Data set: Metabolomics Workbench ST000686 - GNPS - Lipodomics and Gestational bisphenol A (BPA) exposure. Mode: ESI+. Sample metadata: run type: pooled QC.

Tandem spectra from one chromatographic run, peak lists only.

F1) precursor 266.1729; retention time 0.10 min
121.028 (int. 3) 122.030 (int. 2) 149.022 (int. 15) 150.026 (int. 20) 164.952 (int. 4) 165.002 (int. 5) 192.959 (int. 2) 231.133 (int. 2) 249.178 (int. 2) 266.172 (int. 100)

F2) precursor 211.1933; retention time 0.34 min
88.112 (int. 100) 102.128 (int. 3) 123.083 (int. 2) 147.053 (int. 3) 150.044 (int. 2) 151.074 (int. 3) 165.065 (int. 13) 165.092 (int. 2) 193.082 (int. 3) 211.192 (int. 10)

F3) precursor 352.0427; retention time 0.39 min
104.991 (int. 25) 112.895 (int. 73) 114.892 (int. 81) 186.993 (int. 22) 187.998 (int. 32) 254.852 (int. 20) 268.998 (int. 21) 270.002 (int. 54) 270.827 (int. 100) 278.899 (int. 10)

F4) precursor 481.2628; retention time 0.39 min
136.939 (int. 100) 202.968 (int. 7) 218.942 (int. 71) 234.916 (int. 19) 284.972 (int. 7) 300.946 (int. 62) 316.920 (int. 69) 382.949 (int. 12) 398.923 (int. 11) 481.260 (int. 12)

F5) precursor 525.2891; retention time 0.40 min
114.892 (int. 30) 136.938 (int. 12) 165.966 (int. 16) 218.942 (int. 12) 262.923 (int. 15) 278.898 (int. 56) 360.957 (int. 19) 426.929 (int. 15) 442.903 (int. 34) 525.286 (int. 100)

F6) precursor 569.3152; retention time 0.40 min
136.939 (int. 18) 193.997 (int. 11) 307.012 (int. 52) 307.883 (int. 11) 470.918 (int. 12) 471.016 (int. 19) 471.892 (int. 15) 471.935 (int. 11) 486.994 (int. 12) 569.313 (int. 100)

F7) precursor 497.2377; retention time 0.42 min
136.940 (int. 100) 218.943 (int. 62) 234.917 (int. 45) 300.946 (int. 28) 316.921 (int. 77) 317.924 (int. 4) 332.895 (int. 18) 398.924 (int. 25) 414.898 (int. 6) 497.236 (int. 53)

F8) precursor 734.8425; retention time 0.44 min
276.901 (int. 23) 292.875 (int. 86) 316.919 (int. 25) 456.882 (int. 41) 472.856 (int. 32) 538.884 (int. 24) 554.859 (int. 63) 570.834 (int. 21) 636.862 (int. 38) 734.841 (int. 100)

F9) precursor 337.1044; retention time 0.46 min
136.939 (int. 8) 138.938 (int. 25) 140.936 (int. 8) 172.907 (int. 4) 178.873 (int. 3) 194.887 (int. 3) 236.916 (int. 14) 238.914 (int. 14) 255.066 (int. 4) 337.106 (int. 100)

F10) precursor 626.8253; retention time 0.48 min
136.940 (int. 44) 234.916 (int. 75) 283.050 (int. 92) 332.894 (int. 100) 430.872 (int. 45) 447.056 (int. 37) 463.031 (int. 23) 528.850 (int. 83) 528.909 (int. 20) 626.828 (int. 30)

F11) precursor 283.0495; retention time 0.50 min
91.052 (int. 5) 114.959 (int. 3) 119.050 (int. 13) 136.084 (int. 3) 137.086 (int. 5) 181.085 (int. 21) 212.132 (int. 3) 213.131 (int. 3) 223.094 (int. 4) 283.050 (int. 100)

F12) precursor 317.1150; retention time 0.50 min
136.940 (int. 100) 160.902 (int. 2) 176.877 (int. 1) 218.943 (int. 37) 234.917 (int. 14) 235.049 (int. 2) 285.201 (int. 1) 317.115 (int. 43)

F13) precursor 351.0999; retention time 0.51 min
104.993 (int. 16) 112.896 (int. 6) 186.995 (int. 21) 268.831 (int. 9) 268.997 (int. 24) 269.076 (int. 5) 269.114 (int. 6) 269.134 (int. 8) 333.204 (int. 3) 351.100 (int. 100)

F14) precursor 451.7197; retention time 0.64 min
415.327 (int. 31) 416.317 (int. 54) 437.197 (int. 100)

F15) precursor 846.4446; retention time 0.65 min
119.085 (int. 13) 135.080 (int. 3) 281.138 (int. 6) 295.117 (int. 2) 397.201 (int. 1) 415.211 (int. 100) 432.238 (int. 45) 846.441 (int. 16)

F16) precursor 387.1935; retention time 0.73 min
83.050 (int. 2) 105.070 (int. 2) 175.015 (int. 44) 227.046 (int. 3) 231.078 (int. 7) 275.068 (int. 12) 314.123 (int. 2) 331.131 (int. 100) 370.186 (int. 3) 387.194 (int. 74)

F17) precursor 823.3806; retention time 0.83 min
409.174 (int. 18) 437.193 (int. 100) 453.167 (int. 2) 454.171 (int. 1) 455.169 (int. 3) 823.379 (int. 40)

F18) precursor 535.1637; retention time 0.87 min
341.075 (int. 1) 401.088 (int. 1) 419.234 (int. 1) 437.195 (int. 9) 453.166 (int. 100) 475.148 (int. 23) 475.300 (int. 2) 499.374 (int. 1) 517.386 (int. 2) 535.164 (int. 22)

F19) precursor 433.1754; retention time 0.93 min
119.085 (int. 74) 120.088 (int. 27) 133.064 (int. 9) 134.068 (int. 5) 135.080 (int. 19) 136.083 (int. 13) 281.138 (int. 8) 282.141 (int. 14) 416.214 (int. 100) 433.175 (int. 31)

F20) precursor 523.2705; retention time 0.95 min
338.027 (int. 1) 365.136 (int. 4) 389.198 (int. 2) 393.087 (int. 4) 394.089 (int. 7) 437.193 (int. 2) 449.149 (int. 4) 450.152 (int. 23) 506.219 (int. 4) 523.265 (int. 100)

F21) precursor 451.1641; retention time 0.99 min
175.015 (int. 5) 331.130 (int. 22) 339.034 (int. 6) 377.091 (int. 8) 387.195 (int. 5) 391.163 (int. 12) 395.103 (int. 40) 415.353 (int. 6) 433.154 (int. 9) 451.164 (int. 100)

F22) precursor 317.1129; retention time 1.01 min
121.102 (int. 6) 213.238 (int. 4) 256.965 (int. 31) 257.005 (int. 7) 264.242 (int. 20) 268.199 (int. 12) 274.975 (int. 6) 282.251 (int. 51) 300.262 (int. 57) 317.115 (int. 100)

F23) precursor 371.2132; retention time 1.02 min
59.062 (int. 47) 129.056 (int. 9) 157.103 (int. 6) 175.015 (int. 52) 221.153 (int. 9) 231.078 (int. 9) 259.074 (int. 10) 268.265 (int. 19) 315.137 (int. 100) 353.242 (int. 7)

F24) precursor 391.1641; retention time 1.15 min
149.022 (int. 98) 167.033 (int. 12) 225.054 (int. 7) 241.119 (int. 8) 251.039 (int. 5) 269.042 (int. 21) 287.054 (int. 13) 331.044 (int. 66) 335.104 (int. 9) 391.164 (int. 100)

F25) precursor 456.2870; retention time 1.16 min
88.113 (int. 13) 156.138 (int. 22) 239.151 (int. 2) 327.218 (int. 2) 344.957 (int. 3) 396.246 (int. 3) 397.199 (int. 2) 403.284 (int. 2) 439.349 (int. 4) 456.288 (int. 100)

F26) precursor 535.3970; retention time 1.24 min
256.965 (int. 2) 339.250 (int. 30) 363.172 (int. 3) 475.208 (int. 2) 475.300 (int. 5) 476.212 (int. 2) 499.374 (int. 3) 500.382 (int. 3) 518.211 (int. 1) 535.398 (int. 100)

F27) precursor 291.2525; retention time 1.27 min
99.042 (int. 26) 104.106 (int. 15) 105.074 (int. 16) 133.064 (int. 100) 141.088 (int. 28) 151.096 (int. 15) 184.073 (int. 20) 240.097 (int. 20) 273.219 (int. 13) 291.252 (int. 40)

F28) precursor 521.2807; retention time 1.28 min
86.097 (int. 3) 104.107 (int. 12) 105.110 (int. 3) 124.999 (int. 5) 166.062 (int. 1) 184.073 (int. 100) 185.076 (int. 28) 338.278 (int. 2) 503.334 (int. 27) 519.666 (int. 3)

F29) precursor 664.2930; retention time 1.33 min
262.079 (int. 11) 501.172 (int. 11) 507.249 (int. 11) 523.219 (int. 11) 548.240 (int. 9) 561.190 (int. 61) 566.327 (int. 31) 582.291 (int. 38) 590.327 (int. 11) 664.289 (int. 100)

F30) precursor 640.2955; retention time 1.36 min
203.006 (int. 6) 262.082 (int. 7) 477.178 (int. 9) 483.251 (int. 8) 499.223 (int. 6) 507.251 (int. 7) 537.192 (int. 46) 542.323 (int. 20) 558.297 (int. 35) 640.292 (int. 100)
